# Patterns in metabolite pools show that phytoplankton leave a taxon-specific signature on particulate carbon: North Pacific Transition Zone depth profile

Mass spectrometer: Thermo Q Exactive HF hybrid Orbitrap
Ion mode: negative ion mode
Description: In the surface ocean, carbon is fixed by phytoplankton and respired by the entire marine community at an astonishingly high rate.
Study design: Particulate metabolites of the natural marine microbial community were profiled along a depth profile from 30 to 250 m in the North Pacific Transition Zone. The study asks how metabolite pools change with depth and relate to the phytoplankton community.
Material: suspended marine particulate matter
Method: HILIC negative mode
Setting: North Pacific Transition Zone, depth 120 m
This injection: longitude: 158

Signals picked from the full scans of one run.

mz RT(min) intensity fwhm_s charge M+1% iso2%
132.056 11.27 2.8e5 9 - - -
180.813 11.27 1.3e5 47 - - -
159.067 11.27 1.2e5 7 - - -
163.062 11.27 1.2e5 17 - - -
60.974 11.27 1.1e5 12 - - -
133.051 11.27 1.0e5 6 - - -
98.024 11.27 9.3e4 17 - - -
122.035 11.27 9.1e4 6 - - -
126.002 11.27 7.5e4 13 - - -
60.870 11.28 3.5e5 9 - - -
61.009 11.28 1.2e5 14 - - -
134.035 11.28 1.1e5 17 - - -
157.051 11.28 8.6e4 13 - - -
134.960 11.28 8.6e4 10 - - -
128.032 11.30 2.6e5 13 - - -
116.933 11.30 2.4e5 12 - - -
61.002 11.30 2.0e5 12 - - -
176.817 11.31 2.0e5 19 - - -
100.970 11.31 1.8e5 66 - - -
61.027 11.36 1.9e5 25 - - -
60.974 11.36 9.2e4 17 - - -
135.006 11.36 6.0e4 7 - - -
208.941 11.37 1.8e5 31 - - -
76.969 11.37 6.7e4 17 - - -
227.551 11.39 1.6e5 10 - - -
129.091 11.40 1.2e5 34 - - -
61.002 11.42 3.6e5 5 - - -
61.004 11.42 1.1e5 8 - - -
103.998 11.45 8.5e4 21 - - -
168.050 11.45 6.7e4 7 - - -
167.057 11.46 1.1e5 38 - - -
350.868 11.46 8.6e4 6 - - -
166.927 11.46 6.4e4 5 - - -
91.039 11.46 6.1e4 9 - - -
145.061 11.49 2.2e5 9 - - -
268.072 11.49 1.1e5 21 - - -
61.009 11.49 1.1e5 12 - - -
184.007 11.49 9.3e4 27 - - -
160.896 11.51 6.8e4 9 - - -
237.125 11.52 7.1e4 6 - - -
158.008 11.52 6.9e4 8 - - -
91.029 11.55 2.8e5 7 - - -
61.036 11.55 2.0e5 9 - - -
68.013 11.55 1.7e5 7 - - -
120.056 11.55 1.7e5 13 - - -
129.055 11.55 1.1e5 72 - - -
145.051 11.57 3.5e5 4 - - -
92.024 11.57 2.7e5 5 - - -
131.036 11.57 2.6e5 7 - - -
121.051 11.57 2.6e5 5 - - -
148.051 11.57 2.4e5 4 - - -
136.051 11.57 2.3e5 7 - - -
130.040 11.57 2.2e5 10 - - -
134.035 11.57 1.8e5 9 - - -
82.029 11.57 1.7e5 8 - - -
171.067 11.57 1.5e5 10 - - -
107.024 11.57 1.5e5 13 - - -
133.051 11.57 1.4e5 6 - - -
162.067 11.57 1.3e5 8 - - -
60.974 11.57 1.1e5 6 - - -
96.986 11.57 6.3e4 10 - - -
96.953 11.60 1.7e5 16 - - -
85.028 11.60 5.1e4 6 - - -
170.996 11.61 9.1e4 46 - - -
375.120 11.63 2.7e5 7 - - -
363.079 11.63 1.9e5 9 - - -
212.835 11.63 1.0e5 24 - - -
350.868 11.63 9.9e4 24 - - -
391.123 11.64 4.1e5 10 - - -
352.147 11.64 2.4e5 9 - - -
388.123 11.64 1.6e5 10 - - -
399.156 11.64 1.2e5 7 - - -
86.024 11.66 9.2e4 16 - - -
399.056 11.67 1.2e5 11 - - -
101.035 11.67 8.7e4 14 - - -
160.896 11.67 6.6e4 9 - - -
411.096 11.69 1.0e5 10 - - -
237.125 11.70 7.1e4 13 - - -
225.796 11.72 8.2e4 17 - - -
117.018 11.73 1.3e5 16 - - -
166.928 11.73 1.0e5 14 - - -
147.029 11.73 9.2e4 24 - - -
135.982 11.73 7.3e4 7 - - -
61.027 11.75 2.0e5 12 - - -
61.006 11.75 1.0e5 9 - - -
227.555 11.76 1.4e5 8 - - -
110.934 11.76 7.6e4 10 - - -
311.399 11.78 1.3e5 15 - - -
60.870 11.79 4.8e5 14 - - -
61.998 11.79 1.1e5 6 - - -
61.009 11.79 1.1e5 26 - - -
131.036 11.81 1.9e5 6 - - -
123.055 11.81 1.0e5 31 - - -
136.891 11.82 9.9e4 25 - - -
153.948 11.82 9.9e4 61 - - -
158.008 11.84 7.6e4 7 - - -
134.960 11.85 1.1e5 25 - - -
212.835 11.87 1.3e5 17 - - -
89.023 11.88 1.5e5 21 - - -
249.971 11.88 1.0e5 57 - - -
